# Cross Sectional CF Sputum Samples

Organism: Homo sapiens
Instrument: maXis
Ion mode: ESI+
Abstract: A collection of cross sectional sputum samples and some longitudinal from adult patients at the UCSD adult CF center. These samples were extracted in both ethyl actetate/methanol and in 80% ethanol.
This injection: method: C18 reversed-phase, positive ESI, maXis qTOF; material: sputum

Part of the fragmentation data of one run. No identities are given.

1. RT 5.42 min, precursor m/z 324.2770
mz,intensity
264.2499,100
265.2516,20
210.0942,19
91.0160,15
94.0268,14
266.2496,14
105.0357,12
93.0336,12
135.0859,11
121.0714,11
147.0882,10
252.2485,10
140.0321,10
163.0862,10

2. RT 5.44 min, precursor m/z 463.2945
mz,intensity
463.2956,100
199.0706,10
215.0731,10
188.0396,9
127.0114,8
171.0362,7
377.1849,6
140.9630,6
404.4181,6
157.0491,5
398.3403,5
312.3077,5
390.2636,5
395.7259,5

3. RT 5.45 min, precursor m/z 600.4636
mz,intensity
184.0498,100
341.2921,77
133.0557,76
487.2738,42
89.0244,39
177.0874,35
342.2924,30
415.2505,26
134.0571,25
104.0693,23
335.0617,19
222.1230,18
267.2561,16
137.1063,16

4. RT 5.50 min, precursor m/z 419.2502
mz,intensity
95.0493,100
154.9846,90
98.9477,67
109.0667,64
126.9993,55
95.0147,40
129.0624,39
119.0580,38
293.1215,34
135.0234,32
84.9999,32
156.9867,29
140.9936,28
159.0537,28

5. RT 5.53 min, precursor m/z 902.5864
mz,intensity
466.3208,100
467.3262,26
312.3128,14
184.0515,12
468.3354,7
448.3128,6
423.2772,5
313.3135,4

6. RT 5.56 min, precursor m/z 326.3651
mz,intensity
326.3633,100
186.1995,34
213.9211,6
184.1925,6
187.2051,6
268.2453,6
159.0313,5
93.0330,5
240.2419,5
185.1825,5
244.1434,5
108.0529,5
284.2892,5
310.3328,5

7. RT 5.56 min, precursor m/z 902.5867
mz,intensity
466.3225,100
184.0511,35
467.3249,20
294.2984,17
425.2926,11
468.3354,10
627.5247,10
448.3148,10
439.2139,9
312.3088,9
438.2923,9
449.3097,8
629.5283,8
323.3226,7

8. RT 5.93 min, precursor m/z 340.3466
mz,intensity
340.3417,100
88.0369,32
211.0782,17
91.0161,14
282.2640,14
338.3831,13
235.1814,13
264.2455,13
270.3300,12
107.0508,12
137.1134,11
190.0712,11
81.0301,11
174.0799,10

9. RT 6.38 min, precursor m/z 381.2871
mz,intensity
107.0568,100
296.3143,83
355.9015,82
337.3961,72
130.9716,71
215.2317,71
362.2832,67
122.0140,66
195.0564,63
297.2458,63
158.1629,61
184.1747,60
249.1203,60
253.1151,57

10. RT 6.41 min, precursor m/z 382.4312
mz,intensity
382.4302,100
109.0668,16
85.0642,11
81.0283,9
271.1051,9
158.1699,7
130.9694,7
214.2325,7
284.2732,7
324.3244,7
328.3107,7
117.9261,7
201.0048,7
226.1951,7

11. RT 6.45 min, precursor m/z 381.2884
mz,intensity
109.0670,100
270.3020,69
361.8339,65
137.9110,63
138.0675,61
349.9492,54
324.3286,53
242.2682,52
256.1549,52
186.1990,51
127.0736,48
265.1645,48
284.3140,48
277.1226,46

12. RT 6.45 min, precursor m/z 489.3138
mz,intensity
489.3130,100
377.1867,88
265.0527,27
266.0563,19
378.1903,18
307.0919,16
363.1592,16
487.3506,15
378.2311,14
88.0115,12
101.0293,11
177.1126,11
106.0390,11
292.1307,10

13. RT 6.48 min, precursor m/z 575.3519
mz,intensity
575.3540,100
251.0775,40
403.1993,32
516.3409,26
269.0839,20
573.4229,20
291.0664,16
573.4554,16
227.7621,14
573.3856,14
572.3891,14
81.0428,13
463.2238,13
125.0731,13

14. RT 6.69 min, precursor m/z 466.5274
mz,intensity
466.5267,100
208.0737,15
190.0630,10
242.2701,7
136.0828,6
210.0930,6
110.0361,5
155.0819,5
410.3326,5
223.0545,5
153.0237,4
464.4391,4
63.9431,4
329.1794,4

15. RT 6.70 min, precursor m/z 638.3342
mz,intensity
509.1805,100
565.2437,53
621.3076,50
279.0999,48
223.0316,38
453.1133,32
271.1899,32
335.1663,30
510.1808,26
622.3123,25
566.2466,19
215.1221,17
336.1665,15
454.1167,12

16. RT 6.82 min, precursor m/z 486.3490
mz,intensity
486.3484,100
374.2194,49
375.2247,20
262.0910,9
361.1864,6
167.0399,4
261.2292,4
305.1165,4
122.9295,4
483.4070,4
139.0410,4
176.0845,4
177.0832,3
235.0746,3

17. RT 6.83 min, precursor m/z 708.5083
mz,intensity
663.4503,100
607.3877,93
667.2346,83
551.3231,72
608.3914,52
664.4524,50
184.0515,44
495.2574,39
552.3237,27
496.2646,22
185.0531,22
337.0980,20
668.2401,20
669.2283,18

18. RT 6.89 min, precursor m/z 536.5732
mz,intensity
536.5716,100
262.2357,10
299.0493,9
282.2679,7
534.5878,6
250.2358,5
268.2747,5
376.2267,5
311.1021,4
373.8051,4
521.5848,4
467.3444,4
104.0742,4
284.2771,4

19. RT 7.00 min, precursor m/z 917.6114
mz,intensity
471.2305,100
415.1707,96
637.2974,93
527.2927,92
581.2338,62
693.3646,46
582.2404,41
472.2337,38
619.2798,36
528.2992,35
731.4115,33
675.3451,32
638.2980,28
563.2278,28

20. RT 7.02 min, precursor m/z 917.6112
mz,intensity
581.2320,100
415.1681,98
471.2364,81
528.2977,79
469.3568,77
527.2975,64
637.2919,61
694.3653,60
582.2283,48
619.2855,45
259.1526,43
472.2237,38
219.1518,37
663.4565,35

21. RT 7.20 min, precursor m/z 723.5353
mz,intensity
184.0505,100
540.4696,51
664.4667,31
337.2653,21
665.4716,21
359.2459,18
146.9512,18
185.0532,17
83.0476,15
95.0439,14
86.0631,14
541.4722,13
723.5413,13
186.0550,13

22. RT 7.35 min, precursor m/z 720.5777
mz,intensity
184.0490,100
475.8614,17
360.9448,16
630.2415,16
164.1976,15
601.9402,15
184.0721,15
451.9538,15
710.7646,14
549.4804,14
548.6885,14
187.1248,13
313.2639,13
353.2174,13
